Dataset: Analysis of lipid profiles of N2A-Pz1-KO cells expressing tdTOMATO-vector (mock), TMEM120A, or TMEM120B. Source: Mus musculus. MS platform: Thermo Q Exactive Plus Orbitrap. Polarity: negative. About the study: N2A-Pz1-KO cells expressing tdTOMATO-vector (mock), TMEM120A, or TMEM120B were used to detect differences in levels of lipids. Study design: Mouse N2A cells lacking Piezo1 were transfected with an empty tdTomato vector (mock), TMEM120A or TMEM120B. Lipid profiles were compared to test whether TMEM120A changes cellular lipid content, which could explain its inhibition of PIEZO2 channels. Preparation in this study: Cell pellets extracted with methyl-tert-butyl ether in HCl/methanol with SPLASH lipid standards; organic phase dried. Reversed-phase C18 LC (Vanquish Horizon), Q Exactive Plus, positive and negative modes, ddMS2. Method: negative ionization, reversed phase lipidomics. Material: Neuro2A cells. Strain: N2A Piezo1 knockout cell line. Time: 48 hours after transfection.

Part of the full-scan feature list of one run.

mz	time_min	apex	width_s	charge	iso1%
851.4678	11.04	6.9e4	9	-	-
363.1884	11.04	6.6e4	13	-	-
581.4547	11.06	5.6e5	8	1	38
607.4726	11.06	5.4e5	8	1	40
629.4549	11.06	3.2e5	9	1	51
339.2094	11.06	2.6e5	11	1	25
386.3274	11.06	2.2e5	10	-	-
769.4637	11.06	1.6e5	6	1	53
325.2746	11.06	1.6e5	16	1	29
473.3058	11.06	1.3e5	13	1	33
349.1703	11.06	1.2e5	13	-	-
327.2225	11.06	9.4e4	7	-	-
429.2233	11.06	8.9e4	13	-	-
423.2726	11.06	8.7e4	7	-	-
608.2482	11.06	8.6e4	14	-	-
573.2421	11.06	8.3e4	13	-	-
457.2436	11.06	7.6e4	7	-	-
479.3738	11.06	6.7e4	18	-	-
491.3586	11.07	6.2e5	15	1	33
605.4545	11.07	5.7e5	8	1	43
383.2646	11.07	3.8e5	10	1	25
388.2103	11.07	2.5e5	10	-	-
407.2647	11.07	2.4e5	11	-	-
315.2092	11.07	1.6e5	8	-	-
433.2434	11.07	1.2e5	12	-	-
433.2642	11.07	1.1e5	11	-	-
423.2206	11.07	9.6e4	13	-	-
602.3435	11.07	9.2e4	9	-	-
371.2203	11.07	9.2e4	12	-	-
233.0296	11.07	7.9e4	15	-	-
269.2485	11.08	5.4e5	12	1	26
580.3617	11.08	4.9e5	13	-	-
279.0844	11.08	3.1e5	11	1	19
340.2536	11.08	3.0e5	11	1	23
419.2276	11.08	2.7e5	12	-	-
606.3770	11.08	2.3e5	14	-	-
396.2178	11.08	2.3e5	12	-	-
365.2504	11.08	2.2e5	11	-	-
443.2277	11.08	2.1e5	11	-	-
389.2362	11.08	2.0e5	12	-	-
447.2514	11.08	1.8e5	8	-	-
250.9760	11.08	1.7e5	23	-	-
303.0649	11.08	1.2e5	11	-	-
635.2905	11.08	1.1e5	7	-	-
454.2641	11.08	1.1e5	11	-	-
252.0015	11.08	1.1e5	61	-	-
288.0305	11.08	9.9e4	25	-	-
695.5839	11.08	9.4e4	7	-	-
305.2485	11.08	8.9e4	9	-	-
400.2242	11.08	8.5e4	9	-	-
638.4401	11.08	8.3e4	17	-	-
529.2542	11.08	8.0e4	10	-	-
417.2676	11.08	8.0e4	10	-	-
794.5209	11.08	7.2e4	23	-	-
259.2329	11.08	6.7e4	8	-	-
279.2255	11.10	6.8e5	10	1	24
663.4578	11.10	3.2e5	10	1	44
303.2245	11.10	2.6e5	10	-	-
423.2514	11.10	2.5e5	15	1	39
766.4899	11.10	1.6e5	14	1	44
446.3307	11.10	1.2e5	12	-	-
766.5262	11.10	1.2e5	10	-	-
810.5426	11.10	1.1e5	11	-	-
279.2498	11.10	1.0e5	11	-	-
403.2641	11.10	9.9e4	9	-	-
631.2452	11.10	9.4e4	13	-	-
827.4659	11.10	9.1e4	11	-	-
325.2382	11.10	8.3e4	5	-	-
364.2101	11.11	2.2e5	14	-	-
549.2416	11.11	2.1e5	13	1	42
455.2606	11.11	1.4e5	9	-	-
419.1944	11.11	1.1e5	13	-	-
587.2576	11.11	9.8e4	15	-	-
410.3273	11.11	9.7e4	10	-	-
413.2492	11.11	9.2e4	14	-	-
427.3044	11.11	8.5e4	6	-	-
364.2539	11.11	8.4e4	5	-	-
453.3004	11.11	7.5e4	10	-	-
808.5361	11.13	5.2e5	14	-	-
525.2417	11.13	4.4e5	15	1	31
607.2447	11.13	2.2e5	16	-	-
399.2729	11.13	7.8e4	13	-	-
295.2642	11.13	7.4e4	11	-	-
338.1947	11.13	7.3e4	6	-	-
339.1884	11.13	7.1e4	11	-	-
649.3890	11.13	6.6e4	13	-	-
291.2328	11.14	6.2e5	9	1	22
441.3221	11.14	3.4e5	15	1	34
558.3564	11.14	2.2e5	12	1	23
505.2544	11.14	1.6e5	12	-	-
689.2495	11.14	9.7e4	15	-	-
511.2260	11.14	9.0e4	16	-	-
342.2493	11.14	7.7e4	11	-	-
279.2520	11.14	6.7e4	6	-	-
232.9753	11.14	6.4e4	14	-	-
203.0331	11.17	4.7e5	7	-	-
809.5395	11.17	2.3e5	16	-	-
692.4133	11.17	1.0e5	13	-	-
551.0316	11.17	9.0e4	10	-	-
547.4727	11.17	6.6e4	8	-	-
447.3326	11.18	3.2e5	13	1	26
242.1762	11.18	2.8e5	14	1	19
313.2205	11.18	9.2e4	8	-	-
422.2929	11.18	7.8e4	10	-	-
461.3482	11.18	7.0e4	12	-	-
638.4037	11.18	6.5e4	9	-	-
428.3043	11.18	6.4e4	12	-	-
783.5245	11.19	3.4e5	12	-	-
373.2573	11.19	1.8e5	14	1	17
291.0072	11.19	1.0e5	17	-	-
890.5407	11.19	7.4e4	10	-	-
367.0385	11.21	1.5e5	16	-	-
395.2740	11.21	6.4e4	10	-	-
652.4192	11.22	2.8e5	8	1	30
864.5251	11.22	1.2e5	11	1	39
372.2610	11.22	9.5e4	12	-	-
449.0416	11.22	9.4e4	11	-	-
220.9906	11.22	6.4e4	27	-	-
285.0355	11.24	1.4e5	13	-	-
429.3221	11.24	8.9e4	15	-	-
206.0070	11.24	7.6e4	13	-	-
411.2515	11.25	6.5e5	11	1	26
349.2358	11.25	1.9e5	13	1	30
493.3362	11.25	6.5e4	7	-	-
305.0230	11.26	5.6e5	82	-	-
434.2766	11.26	3.1e5	9	1	24
575.2578	11.26	9.6e4	7	-	-
391.2663	11.26	7.0e4	8	-	-
387.0260	11.28	4.3e5	13	-	-
441.2029	11.28	1.6e5	11	1	29
463.3638	11.28	1.4e5	8	-	-
329.2386	11.28	6.9e4	3	-	-
373.0104	11.29	1.2e5	11	-	-
387.2730	11.29	1.0e5	9	-	-
718.4286	11.29	1.0e5	8	-	-
455.0134	11.29	7.0e4	12	-	-
493.2545	11.31	1.8e5	8	-	-
388.2922	11.31	7.3e4	8	-	-
636.4245	11.32	5.3e5	14	1	41
331.2553	11.32	3.1e5	11	1	9
389.2889	11.32	2.1e5	10	-	-
792.5053	11.32	1.6e5	5	-	-
943.3788	11.32	1.2e5	4	-	-
617.3632	11.32	8.7e4	8	-	-
481.3320	11.33	6.3e5	7	1	41
508.3405	11.33	4.1e5	12	-	-
277.1806	11.33	2.2e5	3	-	-
440.3379	11.33	1.1e5	5	-	-
583.2448	11.35	4.2e5	6	-	-
431.0476	11.35	1.2e5	3	-	-
359.2646	11.36	4.4e5	12	-	-
399.2513	11.36	3.6e5	15	-	-
255.2565	11.36	3.5e5	11	-	-
535.4725	11.36	3.3e5	12	-	-
583.4706	11.36	2.3e5	4	-	-
213.1860	11.36	1.8e5	22	-	-
410.2765	11.36	1.8e5	7	-	-
395.1946	11.36	1.8e5	5	-	-
365.2670	11.36	1.5e5	7	-	-
317.2573	11.38	4.9e5	14	-	-
431.3373	11.38	3.5e5	12	-	-
340.2102	11.38	3.4e5	14	-	-
375.2729	11.38	2.9e5	12	-	-
585.4885	11.38	2.9e5	4	-	-
333.2453	11.38	2.5e5	11	-	-
435.2127	11.38	2.2e5	14	-	-
430.8705	11.38	2.1e5	4	-	-
465.3064	11.38	1.8e5	7	-	-
957.5235	11.38	1.5e5	5	-	-
353.2097	11.39	6.2e5	12	-	-
370.2783	11.39	4.2e5	8	-	-
301.2382	11.39	4.2e5	8	-	-
687.5791	11.39	3.4e5	8	-	-
680.4522	11.39	3.2e5	15	-	-
812.6821	11.39	2.7e5	9	-	-
235.0222	11.39	2.6e5	12	-	-
975.6868	11.39	2.4e5	10	-	-
584.2480	11.39	1.9e5	5	-	-
312.1718	11.39	1.7e5	7	-	-
221.0231	11.40	5.6e5	13	-	-
561.4886	11.40	4.9e5	13	-	-
395.2277	11.40	4.8e5	12	-	-
323.2201	11.40	4.4e5	12	-	-
216.0383	11.40	3.7e5	10	-	-
393.2675	11.40	3.1e5	13	-	-
488.8941	11.40	3.0e5	10	-	-
306.0448	11.40	2.6e5	7	-	-
607.4702	11.40	2.5e5	4	-	-
318.2494	11.40	2.2e5	12	-	-
475.2675	11.40	2.0e5	6	-	-
401.2694	11.40	1.9e5	12	-	-
539.5036	11.40	1.5e5	8	-	-
261.0410	11.42	7.1e5	9	-	-
291.2095	11.42	4.3e5	11	-	-
893.6828	11.42	3.6e5	12	1	72
219.0302	11.42	3.2e5	12	-	-
250.1451	11.42	2.4e5	7	-	-
341.2249	11.42	2.2e5	7	-	-
625.4827	11.42	2.2e5	7	-	-
260.0451	11.42	2.2e5	12	-	-
